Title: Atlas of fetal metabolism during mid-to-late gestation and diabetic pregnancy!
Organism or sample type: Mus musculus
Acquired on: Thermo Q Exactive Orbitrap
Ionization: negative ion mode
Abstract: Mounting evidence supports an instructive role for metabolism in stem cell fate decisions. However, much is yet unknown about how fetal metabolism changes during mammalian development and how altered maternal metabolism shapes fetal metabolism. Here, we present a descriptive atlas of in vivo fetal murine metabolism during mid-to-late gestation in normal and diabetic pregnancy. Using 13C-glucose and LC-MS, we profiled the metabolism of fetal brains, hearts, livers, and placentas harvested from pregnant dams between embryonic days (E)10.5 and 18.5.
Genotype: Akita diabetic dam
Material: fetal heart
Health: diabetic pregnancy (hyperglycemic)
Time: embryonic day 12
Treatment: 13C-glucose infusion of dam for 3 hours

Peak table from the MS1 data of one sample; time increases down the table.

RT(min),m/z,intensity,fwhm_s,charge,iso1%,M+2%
16.31,163.9354,7.3e4,31,-,-,-
16.31,626.6916,6.3e4,31,-,-,-
16.31,284.8848,6.0e4,21,-,-,-
16.31,610.7178,6.0e4,34,-,-,-
16.31,814.6018,5.8e4,31,-,-,-
16.31,654.7083,5.6e4,34,-,-,-
16.31,490.7790,5.2e4,24,-,-,-
16.31,920.5656,5.0e4,18,-,-,-
16.31,572.7244,4.7e4,35,-,-,-
16.31,457.7746,4.7e4,24,-,-,-
16.31,588.6980,4.6e4,38,-,-,-
16.31,632.7258,4.6e4,31,-,-,-
16.31,428.8047,4.5e4,24,-,-,-
16.31,116.9485,4.5e4,24,-,-,-
16.31,936.5397,4.4e4,28,-,-,-
16.31,406.8227,4.3e4,24,-,-,-
16.31,180.9508,3.7e4,24,-,-,-
16.31,387.8196,3.7e4,24,-,-,-
16.31,97.9636,3.6e4,31,-,-,-
16.31,224.8825,3.5e4,17,-,-,-
16.31,184.9463,3.3e4,31,-,-,-
16.31,220.8526,3.3e4,24,-,-,-
16.31,754.6644,3.0e4,24,-,-,-
16.36,238.8969,2.1e5,27,-,-,-
16.36,548.7445,1.6e5,35,-,-,-
16.36,244.9307,1.5e5,31,-,-,-
16.36,564.7184,1.3e5,45,-,-,-
16.36,141.9722,1.0e5,31,-,-,-
16.36,115.9741,1.0e5,28,-,-,-
16.36,285.8533,9.7e4,21,-,-,-
16.36,382.8428,8.9e4,21,-,-,-
16.36,182.9908,8.2e4,135,-,-,-
16.36,360.8352,7.9e4,31,-,-,-
16.36,177.9302,7.6e4,21,-,-,-
16.36,400.7887,7.5e4,52,-,-,-
16.36,138.9209,7.3e4,31,-,-,-
16.36,504.7808,6.6e4,38,-,-,-
16.36,242.8942,6.5e4,24,-,-,-
16.36,456.7754,6.4e4,31,-,-,-
16.36,670.6826,6.3e4,35,-,-,-
